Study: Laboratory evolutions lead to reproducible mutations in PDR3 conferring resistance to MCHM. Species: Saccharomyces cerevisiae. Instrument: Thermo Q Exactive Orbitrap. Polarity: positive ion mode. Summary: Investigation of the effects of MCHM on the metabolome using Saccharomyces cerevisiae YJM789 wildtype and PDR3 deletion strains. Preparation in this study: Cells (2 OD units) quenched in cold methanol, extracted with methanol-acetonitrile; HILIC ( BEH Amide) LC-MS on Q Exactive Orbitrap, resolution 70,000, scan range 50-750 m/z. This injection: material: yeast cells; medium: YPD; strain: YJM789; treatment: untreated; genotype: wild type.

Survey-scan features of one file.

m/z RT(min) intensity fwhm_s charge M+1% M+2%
112.087 4.24 2.5e6 6 - - -
114.074 4.24 8.2e4 10 - - -
364.197 4.24 6.2e4 18 - - -
284.295 4.24 5.2e4 21 - - -
83.064 4.25 6.4e5 14 - - -
89.072 4.25 1.1e5 22 - - -
565.567 4.25 6.2e4 9 - - -
338.317 4.25 4.5e4 4 - - -
233.079 4.26 8.7e4 29 - - -
258.110 4.26 5.6e4 14 - - -
271.153 4.28 7.6e4 46 - - -
122.072 4.28 7.0e4 14 - - -
122.082 4.28 6.6e4 28 - - -
112.018 4.28 6.0e4 10 - - -
270.192 4.28 5.1e4 9 - - -
457.350 4.30 6.4e4 26 - - -
382.244 4.32 5.2e4 5 - - -
408.223 4.33 7.2e4 33 - - -
408.332 4.33 6.4e4 18 - - -
422.239 4.33 5.3e4 8 - - -
364.270 4.33 5.2e4 14 - - -
83.064 4.34 3.7e5 7 - - -
151.123 4.34 5.8e4 24 - - -
133.106 4.34 5.4e4 7 - - -
409.184 4.34 5.2e4 7 - - -
142.123 4.36 5.2e4 8 - - -
74.097 4.37 2.7e6 15 - - -
157.097 4.37 6.1e4 29 - - -
421.262 4.40 5.9e4 10 - - -
314.269 4.40 5.6e4 13 - - -
204.123 4.41 7.6e5 24 1 12 -
83.064 4.41 3.8e5 17 - - -
265.112 4.41 2.9e5 24 - - -
133.060 4.41 2.5e5 18 - - -
193.145 4.41 1.1e5 22 - - -
158.041 4.41 8.2e4 33 - - -
195.088 4.41 7.6e4 11 - - -
140.082 4.41 7.3e4 46 - - -
330.316 4.41 6.5e4 6 - - -
143.082 4.41 6.1e4 12 - - -
166.098 4.41 6.1e4 14 - - -
158.118 4.41 5.7e4 18 - - -
369.226 4.41 5.7e4 16 - - -
127.051 4.41 5.4e4 16 - - -
326.342 4.42 7.6e4 35 - - -
321.131 4.42 6.1e4 20 - - -
393.286 4.42 5.0e4 14 - - -
57.071 4.44 5.3e4 7 - - -
153.139 4.45 7.7e4 25 - - -
235.119 4.45 5.9e4 29 - - -
490.301 4.45 5.4e4 6 - - -
334.338 4.46 6.2e4 19 - - -
289.238 4.46 4.9e4 14 - - -
61.048 4.48 1.5e5 10 - - -
541.278 4.48 7.1e4 31 - - -
404.228 4.48 6.3e4 12 - - -
282.191 4.48 6.2e4 18 - - -
291.253 4.48 6.0e4 14 - - -
480.281 4.48 5.3e4 10 - - -
338.218 4.49 7.3e4 26 - - -
492.317 4.49 6.3e4 6 - - -
384.347 4.49 5.7e4 23 - - -
119.061 4.49 5.5e4 10 - - -
140.144 4.50 6.1e4 22 - - -
67.030 4.50 5.4e4 25 - - -
504.317 4.54 5.4e4 13 - - -
396.332 4.54 4.8e4 7 - - -
338.317 4.56 5.9e4 9 - - -
162.113 4.57 8.9e4 32 - - -
344.243 4.57 7.6e4 14 - - -
404.228 4.57 6.4e4 6 - - -
422.239 4.57 5.9e4 14 - - -
255.159 4.60 7.8e4 39 - - -
295.152 4.60 5.6e4 6 - - -
121.102 4.61 6.3e4 25 - - -
268.212 4.61 5.2e4 5 - - -
274.873 4.64 6.0e4 5 - - -
195.138 4.65 5.1e4 7 - - -
193.146 4.66 6.8e4 5 - - -
469.393 4.66 6.0e4 10 - - -
91.055 4.66 5.7e4 10 - - -
604.333 4.68 6.8e4 22 - - -
195.088 4.68 5.9e4 4 - - -
314.196 4.68 5.9e4 18 - - -
224.186 4.69 7.6e4 32 - - -
384.347 4.69 7.3e4 10 - - -
603.466 4.69 5.9e4 9 - - -
681.484 4.69 5.6e4 6 - - -
223.155 4.69 4.8e4 7 - - -
408.223 4.73 6.3e4 4 - - -
514.322 4.73 5.8e4 8 - - -
388.233 4.76 8.1e4 42 - - -
454.301 4.76 6.4e4 18 - - -
392.301 4.76 6.0e4 17 - - -
382.316 4.78 5.8e4 7 - - -
279.094 4.80 7.9e4 48 - - -
409.184 4.80 5.5e4 6 - - -
520.312 4.80 5.4e4 7 - - -
408.296 4.81 6.1e4 8 - - -
492.317 4.82 5.8e4 12 - - -
